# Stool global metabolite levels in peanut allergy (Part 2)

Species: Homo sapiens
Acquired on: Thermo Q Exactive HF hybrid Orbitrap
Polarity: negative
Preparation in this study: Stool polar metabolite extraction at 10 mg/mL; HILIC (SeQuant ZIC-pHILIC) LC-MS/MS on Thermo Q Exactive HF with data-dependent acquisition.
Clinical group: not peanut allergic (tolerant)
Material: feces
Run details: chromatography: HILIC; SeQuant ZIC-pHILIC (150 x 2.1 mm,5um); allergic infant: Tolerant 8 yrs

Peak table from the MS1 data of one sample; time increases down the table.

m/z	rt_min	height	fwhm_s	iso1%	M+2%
145.0501	11.75	6.2e4	16	-	-
135.0443	11.75	6.0e4	42	-	-
335.1455	11.75	5.4e4	17	-	-
138.0188	11.75	5.2e4	18	-	-
236.0234	11.75	4.3e4	11	-	-
89.0080	11.75	4.2e4	18	-	-
217.0349	11.78	1.9e5	15	-	-
202.0028	11.78	9.7e4	19	-	-
176.0346	11.78	8.4e4	21	-	-
278.0878	11.78	7.6e4	17	-	-
94.9631	11.78	6.4e4	16	-	-
128.0708	11.78	6.2e4	24	-	-
278.0340	11.78	5.4e4	7	-	-
143.0707	11.78	5.2e4	51	-	-
129.0549	11.78	5.0e4	24	-	-
107.8761	11.78	4.8e4	12	-	-
93.0177	11.78	4.2e4	9	-	-
146.0633	11.78	4.1e4	15	-	-
262.0561	11.78	4.1e4	8	-	-
86.3615	11.78	3.7e4	7	-	-
331.1623	11.78	3.7e4	11	-	-
130.0865	11.80	9.4e4	24	-	-
243.0505	11.80	8.5e4	18	-	-
208.0199	11.80	7.7e4	15	-	-
115.0391	11.80	7.2e4	15	-	-
94.9963	11.80	7.0e4	34	-	-
171.0405	11.80	6.8e4	12	-	-
231.0506	11.80	6.2e4	64	-	-
355.0881	11.80	5.8e4	27	-	-
173.0925	11.80	5.1e4	14	-	-
579.2271	11.80	5.0e4	7	-	-
246.0618	11.80	4.8e4	9	-	-
225.0513	11.80	4.6e4	11	-	-
275.0773	11.80	4.5e4	11	-	-
349.1612	11.80	4.4e4	18	-	-
107.8728	11.80	3.6e4	12	-	-
133.0862	11.80	3.5e4	9	-	-
131.0064	11.82	2.3e5	15	-	-
166.0139	11.82	2.2e5	24	-	-
130.0502	11.82	2.0e5	16	-	-
131.0606	11.82	1.8e5	15	-	-
432.1739	11.82	7.7e4	29	-	-
129.0184	11.82	5.4e4	16	-	-
171.0293	11.82	4.9e4	18	-	-
90.0267	11.82	4.7e4	49	-	-
112.0394	11.82	3.9e4	6	-	-
156.0292	11.82	3.4e4	14	-	-
169.0423	11.84	2.1e5	13	-	-
207.0504	11.84	1.8e5	20	-	-
113.0234	11.84	8.7e4	21	-	-
171.1384	11.84	8.6e4	73	-	-
101.0233	11.84	7.1e4	25	-	-
117.0183	11.84	6.8e4	20	-	-
175.0375	11.84	6.7e4	9	-	-
213.0402	11.84	5.7e4	18	-	-
98.0236	11.84	5.4e4	45	-	-
96.9751	11.84	4.2e4	30	-	-
105.9348	11.84	3.9e4	22	-	-
297.1455	11.84	3.9e4	9	-	-
256.2361	11.84	3.8e4	22	-	-
247.0461	11.84	3.8e4	30	-	-
343.0753	11.84	3.5e4	10	-	-
171.1020	11.84	3.5e4	9	-	-
245.0776	11.84	3.3e4	18	-	-
174.0809	11.87	2.2e5	12	-	-
182.0451	11.87	1.4e5	14	-	-
99.0442	11.87	6.3e4	14	-	-
103.9980	11.87	6.3e4	23	-	-
103.0388	11.87	5.1e4	16	-	-
134.9603	11.87	4.6e4	17	-	-
349.0708	11.87	4.2e4	14	-	-
114.0186	11.87	3.8e4	16	-	-
96.9837	11.87	3.3e4	14	-	-
142.0501	11.90	1.0e5	16	-	-
143.0343	11.90	7.6e4	21	-	-
123.9011	11.90	6.5e4	28	-	-
186.0860	11.90	5.3e4	12	-	-
245.0666	11.90	4.9e4	22	-	-
174.0820	11.93	2.4e5	13	-	-
343.9945	11.93	2.1e5	15	13	-
210.0405	11.93	8.2e4	12	-	-
171.1386	11.93	7.9e4	22	-	-
301.0653	11.93	7.8e4	11	-	-
157.0135	11.93	5.5e4	12	-	-
105.9350	11.93	4.5e4	25	-	-
169.5441	11.93	3.6e4	13	-	-
91.0389	11.95	6.8e4	19	-	-
220.0823	11.95	6.6e4	16	-	-
115.0028	11.95	5.0e4	12	-	-
93.0003	11.95	4.8e4	44	-	-
138.0189	11.95	4.6e4	20	-	-
259.0458	11.95	4.5e4	18	-	-
165.0186	11.95	4.5e4	19	-	-
185.9952	11.95	4.1e4	14	-	-
115.0392	11.97	8.1e4	24	-	-
387.0603	11.97	7.1e4	32	-	-
146.0816	11.97	6.2e4	16	-	-
149.0599	11.97	4.0e4	9	-	-
267.0717	11.97	3.6e4	17	-	-
271.0459	11.99	1.2e5	16	-	-
